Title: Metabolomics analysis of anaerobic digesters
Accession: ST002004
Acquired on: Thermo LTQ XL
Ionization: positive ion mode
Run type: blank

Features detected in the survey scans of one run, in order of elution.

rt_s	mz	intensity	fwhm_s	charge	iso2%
933	268.097	1.7e4	5	-	-
933	218.037	1.0e4	9	-	-
933	158.985	2.8e4	13	-	-
933	200.032	1.7e4	14	-	-
933	131.162	1.1e4	44	-	-
933	168.122	9.8e3	13	-	-
933	391.224	8.8e3	8	-	-
934	98.975	3.0e4	11	-	-
934	207.159	8.1e3	16	-	-
935	223.005	1.3e4	23	-	-
936	104.107	1.8e4	17	-	-
936	80.993	1.5e4	28	-	-
936	365.157	9.4e3	18	-	-
937	130.159	1.4e5	184	-	-
937	178.125	2.2e4	15	-	-
937	256.949	1.7e4	35	-	-
937	100.112	7.6e3	6	-	-
938	294.929	4.5e4	120	-	-
938	158.986	2.3e4	12	-	-
938	167.964	1.5e4	6	-	-
938	105.042	1.3e4	12	-	-
938	163.132	1.0e4	14	-	-
938	546.398	9.8e3	4	-	-
938	199.982	9.8e3	24	-	-
938	59.053	7.5e3	17	-	-
938	207.488	6.9e3	7	-	-
939	101.071	6.9e4	96	-	-
939	98.975	2.6e4	15	-	-
939	98.000	1.1e4	19	-	-
939	200.010	9.7e3	9	-	-
939	321.957	8.2e3	8	-	-
940	81.987	5.1e4	16	-	-
941	164.140	1.5e4	32	-	-
941	164.079	1.4e4	34	-	-
941	222.026	1.1e4	13	-	-
941	162.989	9.0e3	12	-	-
941	507.328	8.6e3	18	-	-
941	200.063	7.8e3	9	-	-
941	237.969	5.6e3	5	-	-
941	77.071	2.9e4	14	-	-
941	155.154	9.2e3	23	-	-
941	165.050	8.2e3	13	-	-
943	228.001	9.0e3	9	-	-
944	177.007	1.3e4	38	-	-
944	195.122	8.6e3	13	-	-
945	243.287	1.2e4	95	-	-
945	277.104	1.1e4	9	-	-
945	231.945	7.9e3	8	-	-
945	257.977	7.8e3	7	-	-
947	150.094	1.2e4	38	-	-
947	83.060	9.6e3	25	-	-
947	198.483	7.8e3	7	-	-
948	256.939	1.6e4	47	-	-
948	326.067	1.5e4	28	-	-
948	330.336	7.9e3	4	-	-
949	164.116	2.6e4	20	-	-
949	325.073	1.9e4	44	-	-
949	181.979	1.1e4	20	-	-
949	258.971	1.0e4	4	-	-
949	355.945	9.4e3	7	-	-
949	130.058	8.6e3	5	-	-
949	328.320	6.7e3	8	-	-
949	163.132	6.2e3	8	-	-
949	256.949	1.6e4	84	-	-
949	81.520	1.3e4	14	-	-
949	207.159	8.7e3	13	-	-
949	82.969	5.8e3	8	-	-
950	172.907	1.2e4	12	-	-
952	81.987	4.6e4	5	-	-
952	98.975	2.7e4	13	-	-
953	262.042	1.0e4	6	-	-
953	72.879	9.0e3	20	-	-
954	77.071	2.9e4	14	-	-
954	279.159	2.6e4	48	-	-
954	267.172	9.3e3	20	-	-
954	98.000	8.1e3	4	-	-
955	287.116	8.0e4	24	-	-
955	200.031	1.5e4	22	-	-
955	306.263	8.7e3	11	-	-
956	330.897	1.0e4	12	-	-
956	215.931	8.6e3	4	-	-
957	200.013	1.2e4	26	-	-
957	242.087	9.6e3	32	-	-
957	391.224	9.5e3	11	-	-
957	611.354	8.6e3	14	-	-
957	139.968	7.3e3	7	-	-
957	268.097	1.4e4	12	-	-
958	165.109	2.0e5	4	-	-
958	197.955	1.3e4	46	-	-
958	155.154	9.3e3	17	-	-
958	355.945	8.3e3	11	-	-
958	130.058	7.8e3	6	-	-
958	218.974	7.5e3	7	-	-
958	210.170	5.2e3	7	-	-
959	274.274	1.1e4	4	-	-
959	59.047	9.6e3	37	-	-
959	524.305	8.4e3	5	-	-
959	100.112	8.0e3	15	-	-
959	77.004	6.8e3	9	-	-
960	435.250	3.6e4	14	-	-
960	146.094	1.5e4	14	-	-
960	256.949	1.3e4	15	-	-
960	507.328	9.1e3	6	-	-
960	330.337	8.9e3	12	-	-
960	356.939	8.4e3	10	-	-
960	365.157	7.1e3	15	-	-
960	231.945	6.1e3	7	-	-
961	158.996	3.3e5	29	-	-
961	139.989	1.0e4	25	-	-
962	90.525	2.2e4	12	-	-
962	166.113	1.4e4	34	-	-
962	69.044	8.5e3	9	-	-
963	201.020	1.3e4	11	-	-
963	228.001	1.2e4	10	-	-
963	59.073	1.1e4	122	-	-
963	139.992	1.0e4	11	-	-
963	185.021	8.7e3	4	-	-
963	185.974	5.4e3	5	-	-
964	81.987	4.6e4	17	-	-
964	158.984	1.7e4	20	-	-
964	98.965	7.7e3	7	-	-
965	257.967	8.7e3	5	-	-
966	164.106	5.7e4	5	-	-
966	321.131	9.1e3	19	-	-
966	124.094	2.7e4	29	-	-
967	164.120	1.3e4	26	-	-
967	60.057	1.2e4	31	-	-
967	114.091	1.2e4	26	-	-
967	150.094	1.1e4	17	-	-
967	83.060	1.1e4	6	-	-
969	287.116	7.2e4	11	-	-
969	114.892	1.2e4	26	-	-
969	524.305	1.0e4	6	-	-
969	72.879	1.0e4	21	-	-
969	192.545	9.3e3	7	-	-
970	200.031	1.3e4	20	-	-
970	255.941	5.6e3	7	-	-
971	306.263	1.3e4	12	-	-
971	302.305	1.0e4	27	-	-
971	96.921	7.0e3	12	-	-
972	124.087	1.3e4	44	-	-
972	231.945	8.4e3	12	-	-
972	512.929	7.7e3	8	-	-
973	165.109	1.9e5	20	-	-
973	164.107	7.4e4	7	-	-
973	98.975	2.1e4	24	-	-
973	104.107	1.1e4	21	-	-
974	158.012	2.0e5	35	1	-
974	200.019	3.6e4	7	-	-
974	151.096	1.7e4	95	-	-
974	330.336	1.0e4	9	-	-
974	435.250	3.5e4	32	-	-
974	199.180	1.2e4	29	-	-
974	391.224	1.2e4	12	-	-
974	321.958	9.7e3	16	-	-
974	146.099	9.3e3	62	-	-
975	114.091	1.8e4	27	-	-
975	222.005	1.2e4	42	-	-
976	287.116	6.4e4	8	1	-
976	157.999	1.4e4	16	-	-
976	153.090	1.3e4	43	-	-
976	105.042	8.5e3	21	-	-
976	165.050	8.3e3	22	-	-
976	268.102	7.6e3	7	-	-
978	164.106	4.4e4	5	-	-
978	146.094	1.2e4	11	-	-
978	411.321	1.1e4	36	-	-
978	139.992	8.9e3	11	-	-
979	164.140	1.4e4	28	-	-
979	326.068	1.4e4	26	-	-
979	200.015	1.3e4	28	-	-
980	77.071	2.7e4	10	-	-
980	98.975	2.4e4	10	-	-
980	176.139	2.2e4	105	-	-
980	150.094	1.4e4	6	-	-
980	164.080	1.2e4	32	-	-
980	274.274	1.0e4	21	-	-
980	182.991	1.0e4	6	-	-
980	256.947	9.5e3	6	-	-
981	358.368	8.7e3	19	-	-
981	90.525	8.0e3	7	-	-
981	286.105	7.4e3	9	-	-
981	296.927	7.4e3	10	-	-
982	118.086	3.1e4	63	-	-
982	225.002	9.0e3	12	-	-
982	218.974	8.3e3	11	-	-
982	172.907	7.1e3	5	-	-
982	330.897	6.9e3	13	-	-
982	228.493	6.4e3	7	-	-
982	158.986	1.5e4	16	-	-
982	155.154	1.1e4	77	-	-
983	200.019	3.3e4	17	-	-
983	308.095	2.4e4	4	-	-
984	81.987	5.9e4	24	-	-
984	193.143	1.3e4	46	-	-
984	286.122	9.3e3	5	-	-
984	83.060	7.8e3	9	-	-
984	107.055	5.3e3	4	-	-
985	164.106	5.1e4	11	-	-
985	183.047	2.2e4	10	-	-
